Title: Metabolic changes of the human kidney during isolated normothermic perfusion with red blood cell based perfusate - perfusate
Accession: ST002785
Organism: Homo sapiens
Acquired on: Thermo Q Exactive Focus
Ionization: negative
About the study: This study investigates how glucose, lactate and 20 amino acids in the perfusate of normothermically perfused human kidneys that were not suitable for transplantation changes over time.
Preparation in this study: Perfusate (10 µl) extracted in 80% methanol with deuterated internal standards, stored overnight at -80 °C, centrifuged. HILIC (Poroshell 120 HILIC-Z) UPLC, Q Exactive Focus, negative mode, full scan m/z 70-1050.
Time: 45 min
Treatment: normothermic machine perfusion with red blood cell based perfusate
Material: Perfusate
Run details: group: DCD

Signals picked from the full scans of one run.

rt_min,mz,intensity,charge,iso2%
1.50,183.103,7.6e4,-,-
1.50,205.123,7.5e4,-,-
1.50,335.368,7.3e4,-,-
1.50,567.463,6.8e4,-,-
1.50,191.108,6.5e4,-,-
1.50,303.145,5.7e4,-,-
1.50,237.150,5.3e4,-,-
1.50,168.050,5.1e4,-,-
1.50,429.301,5.0e4,-,-
1.50,213.113,4.9e4,-,-
1.50,224.166,4.5e4,-,-
1.50,445.332,3.0e5,1,-
1.50,467.375,3.0e5,1,-
1.50,213.150,2.7e5,-,-
1.50,246.117,2.6e5,-,-
1.50,539.432,2.5e5,1,-
1.50,238.343,2.3e5,-,-
1.50,537.416,2.1e5,-,-
1.50,346.169,1.9e5,-,-
1.50,447.348,1.9e5,1,-
1.50,256.192,1.8e5,-,-
1.50,465.359,1.8e5,-,-
1.50,257.176,1.7e5,-,-
1.50,241.181,1.7e5,-,-
1.50,329.233,1.6e5,-,-
1.50,295.227,1.6e5,-,-
1.50,183.139,1.5e5,-,-
1.50,222.315,1.4e5,-,-
1.50,495.406,1.4e5,-,-
1.50,249.114,1.4e5,-,-
1.50,197.155,1.4e5,-,-
1.50,169.087,1.4e5,-,-
1.50,493.390,1.4e5,-,-
1.50,244.138,1.3e5,-,-
1.50,463.342,1.3e5,-,-
1.50,299.370,1.3e5,-,-
1.50,519.406,1.2e5,-,-
1.50,255.630,1.2e5,-,-
1.50,167.108,1.2e5,-,-
1.50,591.463,1.2e5,-,-
1.50,447.134,1.2e5,-,-
1.50,201.149,1.1e5,-,-
1.50,145.051,1.1e5,-,-
1.50,236.105,1.1e5,-,-
1.50,317.212,1.1e5,-,-
1.50,223.098,1.1e5,-,-
1.50,575.468,1.0e5,1,-
1.50,319.228,1.0e5,-,-
1.50,439.344,1.0e5,-,-
1.50,517.390,1.0e5,-,-
1.50,221.154,9.7e4,-,-
1.50,335.222,9.7e4,-,-
1.50,511.401,9.7e4,-,-
1.50,573.452,8.9e4,-,-
1.50,239.165,8.8e4,-,-
1.50,577.484,8.4e4,-,-
1.50,343.212,8.4e4,-,-
1.50,141.128,8.3e4,-,-
1.50,211.134,8.3e4,-,-
1.50,398.486,7.4e4,-,-
1.50,491.374,7.4e4,-,-
1.50,391.285,7.2e4,-,-
1.50,325.201,7.0e4,-,-
1.50,229.144,6.5e4,-,-
1.50,242.056,6.1e4,-,-
1.51,211.098,1.0e5,-,-
1.51,155.108,7.7e4,-,-
1.51,240.871,4.9e4,-,-
1.51,273.135,4.2e4,-,-
1.51,99.006,1.4e5,-,-
1.51,133.992,5.5e4,-,-
1.51,315.181,4.6e4,-,-
1.51,159.066,4.1e4,-,-
1.52,197.082,3.3e4,-,-
1.53,167.020,1.8e5,-,-
1.53,75.009,1.0e5,-,-
1.53,96.976,6.5e4,-,-
1.53,555.154,6.2e4,-,-
1.53,287.150,3.6e4,-,-
1.54,221.082,1.2e5,-,-
1.54,370.061,9.7e4,-,-
1.54,308.061,9.5e4,-,-
1.54,150.056,7.2e4,-,-
1.54,181.917,3.5e4,-,-
1.54,226.181,3.5e4,-,-
1.54,392.043,3.4e4,-,-
1.54,285.065,3.3e4,-,-
1.54,167.057,6.9e4,-,-
1.54,123.012,5.8e4,-,-
1.54,257.139,3.7e4,-,-
1.54,111.000,3.7e4,-,-
1.54,125.097,3.2e4,-,-
1.55,113.097,2.3e5,-,-
1.55,146.908,1.1e5,-,-
1.56,389.137,8.5e4,-,-
1.56,183.015,7.8e4,-,-
1.56,227.041,7.1e4,-,-
1.56,123.989,6.8e4,-,-
1.56,147.066,6.1e4,-,-
1.56,239.096,5.4e4,-,-
1.56,243.036,4.3e4,-,-
1.56,306.014,3.9e4,-,-
1.56,640.245,3.3e4,-,-
1.56,234.976,2.8e5,-,-
1.56,169.017,2.6e5,-,-
1.56,125.900,1.1e5,-,-
1.56,179.918,7.7e4,-,-
1.56,189.113,4.6e4,-,-
1.57,438.138,9.4e4,-,-
1.57,319.212,4.8e4,-,-
1.57,235.954,4.7e4,-,-
1.57,183.066,3.4e4,-,-
1.57,136.991,3.4e4,-,-
1.57,180.999,5.4e4,-,-
1.57,127.897,4.2e4,-,-
1.58,121.039,1.0e5,-,-
1.58,173.009,5.9e4,-,-
1.58,98.972,5.2e4,-,-
1.58,145.098,4.3e4,-,-
1.59,123.902,2.8e5,-,-
1.59,125.900,1.1e5,-,-
1.59,186.077,8.0e4,-,-
1.59,117.019,4.8e4,-,-
1.59,214.047,4.6e4,-,-
1.60,157.872,2.7e5,-,-
1.60,159.869,8.0e4,-,-
1.60,147.947,6.1e4,-,-
1.60,169.025,4.0e4,-,-
1.60,147.004,3.6e4,-,-
1.60,133.051,3.1e5,1,-
1.60,156.991,2.4e5,-,-
1.60,123.027,4.8e4,-,-
1.60,119.070,3.5e4,-,-
1.61,368.082,1.5e5,-,-
1.61,101.024,1.3e5,-,-
1.61,137.036,1.1e5,-,-
1.61,105.019,6.2e4,-,-
1.61,304.079,5.6e4,-,-
1.61,83.025,4.6e4,-,-
1.61,232.979,4.0e4,-,-
1.61,217.003,3.7e4,-,-
1.61,156.912,3.5e4,-,-
1.61,145.051,3.3e4,-,-
1.62,235.974,1.1e5,-,-
1.62,125.900,8.4e4,-,-
1.62,129.019,1.9e5,-,-
1.62,332.084,9.3e4,-,-
1.62,428.103,8.3e4,-,-
1.62,92.034,7.9e4,-,-
1.62,116.072,4.6e4,-,-
1.62,255.124,3.7e4,-,-
1.63,178.815,2.3e5,-,-
1.63,225.111,2.2e5,-,-
1.63,145.112,1.4e5,-,-
1.63,113.022,1.3e5,-,-
1.63,143.153,1.2e5,-,-
1.63,181.009,6.1e4,-,-
1.63,142.918,5.7e4,-,-
1.63,127.040,4.2e4,-,-
1.63,300.094,3.7e4,-,-
1.63,163.076,3.3e4,-,-
1.63,185.082,6.2e4,-,-
1.63,242.109,3.5e4,-,-
1.63,124.040,3.4e4,-,-
1.63,435.164,3.4e4,-,-
1.63,284.919,3.3e4,-,-
1.64,113.097,2.8e5,1,-
1.64,103.040,1.7e5,-,-
1.64,125.900,7.9e4,-,-
1.64,173.118,7.1e4,-,-
1.64,204.132,4.1e4,-,-
1.64,199.823,3.7e4,-,-
1.65,259.028,2.0e5,-,-
1.65,201.113,1.2e5,-,-
1.65,247.990,1.1e5,-,-
1.65,236.971,1.1e5,-,-
1.65,180.813,1.1e5,-,-
1.65,343.025,6.5e4,-,-
1.65,139.113,5.2e4,-,-
1.65,327.198,4.7e4,-,-
1.65,201.822,3.9e4,-,-
1.65,453.086,3.7e4,-,-
1.65,119.000,3.6e4,-,-
1.65,241.106,3.0e5,-,-
1.65,242.176,8.7e4,-,-
1.65,446.189,8.0e4,-,-
1.65,268.031,7.7e4,-,-
1.65,215.092,4.4e4,-,-
1.65,143.035,4.2e4,-,-
1.65,188.075,3.8e4,-,-
1.66,223.020,6.7e4,-,-
1.66,255.091,6.4e4,-,-
1.66,213.110,4.9e4,-,-
1.66,145.087,4.7e4,-,-
1.66,244.119,3.9e4,-,-
1.66,243.085,3.8e4,-,-
1.66,214.022,3.8e4,-,-
1.66,172.106,3.4e4,-,-
1.66,349.099,3.3e4,-,-
1.66,115.004,1.5e5,-,-
1.66,360.115,8.7e4,-,-
1.66,130.087,8.0e4,-,-
1.66,135.047,6.3e4,-,-
1.66,244.080,4.4e4,-,-
1.66,197.032,3.5e4,-,-
1.67,176.817,1.5e5,-,-
1.67,164.057,4.7e4,-,-
1.67,114.020,4.2e4,-,-
1.68,217.878,7.2e4,-,-
1.68,244.897,5.0e4,-,-
1.69,159.158,9.2e4,-,-
1.69,254.015,6.4e4,-,-
1.69,143.155,4.5e4,-,-
1.69,219.876,3.3e4,-,-
1.69,292.115,3.2e4,-,-
1.69,88.040,3.2e4,-,-
1.70,127.001,2.0e5,-,-
1.70,174.060,5.7e4,-,-
1.71,118.005,4.6e4,-,-
1.72,159.050,1.0e5,-,-
1.72,85.029,6.7e4,-,-
1.72,192.856,1.2e5,-,-
1.73,190.859,1.6e5,-,-
1.73,247.892,7.0e4,-,-
1.73,162.982,4.7e4,-,-
1.73,230.869,4.0e4,-,-
1.73,200.859,3.3e4,-,-
1.74,220.873,1.1e5,-,-
1.75,136.863,1.3e5,-,-
1.76,171.832,8.6e4,-,-
1.76,125.900,7.3e4,-,-
1.76,344.037,5.6e4,-,-
1.77,167.837,1.3e5,-,-
1.77,243.135,3.2e4,-,-
1.77,193.854,2.2e5,-,-
1.77,169.834,1.8e5,-,-
1.77,229.119,6.6e4,-,-
1.77,143.869,4.7e4,-,-
1.77,195.851,4.4e4,-,-
1.77,156.945,3.6e4,-,-
1.78,105.019,5.1e4,-,-
1.78,233.811,4.5e4,-,-
1.79,235.809,5.2e4,-,-
1.80,287.081,3.7e4,-,-
1.83,180.842,1.0e5,-,-
1.83,178.844,1.0e5,-,-
1.83,125.900,4.2e4,-,-
1.83,215.138,4.1e4,-,-
1.85,147.056,3.3e4,-,-
1.86,192.078,3.8e4,-,-
1.87,161.072,4.1e4,-,-
1.87,143.061,8.4e4,-,-
1.87,407.033,6.3e4,-,-
1.87,208.922,6.1e4,-,-
1.88,417.160,9.4e4,-,-
1.88,153.868,8.4e4,-,-
1.88,180.078,5.7e4,-,-
1.88,150.075,4.5e4,-,-
1.88,131.062,3.5e4,-,-
1.89,189.140,1.3e5,-,-
1.89,435.085,4.3e4,-,-
1.89,134.080,3.7e4,-,-
1.89,206.792,3.4e4,-,-
1.89,150.002,3.3e4,-,-
1.89,143.155,8.2e4,-,-
1.89,175.124,7.4e4,-,-
1.89,116.010,5.2e4,-,-
1.89,155.866,5.2e4,-,-
1.89,163.008,3.4e4,-,-
1.90,210.088,1.3e5,-,-
1.90,138.890,8.6e4,-,-
1.90,208.790,4.7e4,-,-
1.90,333.132,3.5e4,-,-
1.90,163.896,7.2e4,-,-
1.91,210.786,3.9e4,-,-
1.92,165.894,8.0e4,-,-
1.92,433.087,4.5e4,-,-
1.93,177.906,7.6e4,-,-
1.93,179.903,4.5e4,-,-
1.93,135.047,4.3e4,-,-
1.93,336.071,1.1e5,-,-
1.93,404.015,1.1e5,-,-
1.93,432.151,4.4e4,-,-
1.93,453.086,3.7e4,-,-
1.93,344.037,3.4e4,-,-
1.93,287.082,3.4e4,-,-
1.94,217.061,3.0e5,1,-
1.94,174.887,1.4e5,-,-
1.94,183.097,5.5e4,-,-
1.94,152.939,5.2e4,-,-
1.94,186.974,4.4e4,-,-
1.95,241.106,2.5e5,-,-
1.95,230.013,1.9e5,-,-
1.95,176.984,8.8e4,-,-
1.95,411.119,7.0e4,-,-
1.95,232.979,4.4e4,-,-
1.95,253.112,4.4e4,-,-
1.95,135.047,4.1e4,-,-
1.95,223.020,4.0e4,-,-
1.95,325.200,3.9e4,-,-
1.95,101.934,3.3e4,-,-
1.95,357.938,3.3e4,-,-
1.95,100.934,2.2e5,-,-
1.95,131.944,2.1e5,-,-
1.95,113.926,1.1e5,-,-
1.95,128.950,1.0e5,-,-
1.95,124.984,1.0e5,-,-
1.95,299.202,8.4e4,-,-
1.95,201.906,7.7e4,-,-
1.95,217.035,6.3e4,-,-
1.95,133.924,3.8e4,-,-
1.96,116.962,4.8e4,-,-
1.96,118.969,9.2e4,-,-
1.96,340.203,5.6e4,-,-
1.96,249.099,5.4e4,-,-
1.96,136.991,4.2e4,-,-
1.96,210.932,4.0e4,-,-
1.96,385.150,3.5e4,-,-
1.97,255.091,3.0e5,-,-
1.97,116.972,2.4e5,-,-
1.97,156.001,2.4e5,-,-
1.97,205.160,1.7e5,1,-
1.97,180.034,7.2e4,-,-
1.97,146.025,6.7e4,-,-
1.97,110.976,5.2e4,-,-
1.97,241.093,3.4e4,-,-
1.97,201.066,1.4e5,-,-
1.97,118.933,1.2e5,-,-
1.97,120.035,1.1e5,-,-
1.97,205.125,1.0e5,-,-
1.97,203.063,4.2e4,-,-
1.97,226.114,4.2e4,-,-
1.97,287.082,3.8e4,-,-
1.98,236.096,1.2e5,-,-
1.98,430.194,6.7e4,-,-
1.98,199.065,5.8e4,-,-
1.98,237.080,4.8e4,-,-
1.98,277.086,4.3e4,-,-
1.98,258.991,3.9e4,-,-
1.98,192.034,3.8e4,-,-
1.98,280.070,3.5e4,-,-
1.98,298.156,3.4e4,-,-
1.99,265.148,3.0e5,1,-
1.99,222.081,1.7e5,-,-
1.99,158.049,1.4e5,-,-
1.99,171.012,1.1e5,-,-
1.99,381.373,6.8e4,-,-
1.99,99.926,6.4e4,-,-
1.99,256.994,6.1e4,-,-
1.99,207.012,5.8e4,-,-
1.99,169.064,5.7e4,-,-
1.99,240.100,5.2e4,-,-
1.99,266.188,5.1e4,-,-
1.99,111.020,2.7e5,-,-
1.99,339.200,2.7e5,-,-
1.99,367.358,1.6e5,1,-
1.99,305.249,1.1e5,-,-
1.99,309.280,1.1e5,-,-
1.99,309.174,9.1e4,-,-
1.99,197.060,8.5e4,-,-
1.99,363.251,8.3e4,-,-
1.99,395.390,8.0e4,-,-
1.99,133.992,5.7e4,-,-
1.99,254.997,5.5e4,-,-
1.99,353.342,5.4e4,-,-
1.99,194.049,4.0e4,-,-
1.99,353.200,3.8e4,-,-
1.99,295.108,3.3e4,-,-
2.00,213.964,1.6e5,-,-
2.00,343.266,1.4e5,-,-
2.00,140.986,1.3e5,-,-
2.00,365.267,1.2e5,-,-
2.00,307.264,9.8e4,-,-
2.00,339.327,8.4e4,-,-
2.00,297.280,7.8e4,-,-
2.00,160.046,5.4e4,-,-
2.00,341.195,5.4e4,-,-
2.00,131.957,4.5e4,-,-
2.00,168.999,4.4e4,-,-
2.00,259.022,4.1e4,-,-
2.00,173.990,3.7e4,-,-
2.00,302.066,3.4e4,-,-
2.00,311.296,3.0e5,1,-
2.00,375.221,2.4e5,1,-
2.00,327.233,1.8e5,-,-
2.00,297.153,1.8e5,-,-
2.00,344.286,1.0e5,-,-
2.00,90.019,9.7e4,-,-
2.00,301.217,8.8e4,-,-
2.00,94.990,8.7e4,-,-
2.00,225.070,8.3e4,-,-
2.00,427.379,6.4e4,-,-
2.00,185.049,6.0e4,-,-
2.00,295.264,5.9e4,-,-
2.00,197.039,5.5e4,-,-
2.00,92.025,5.2e4,-,-
2.00,341.250,5.1e4,-,-
2.00,173.005,4.3e4,-,-
2.00,179.083,3.5e4,-,-
2.01,337.236,2.7e5,1,-
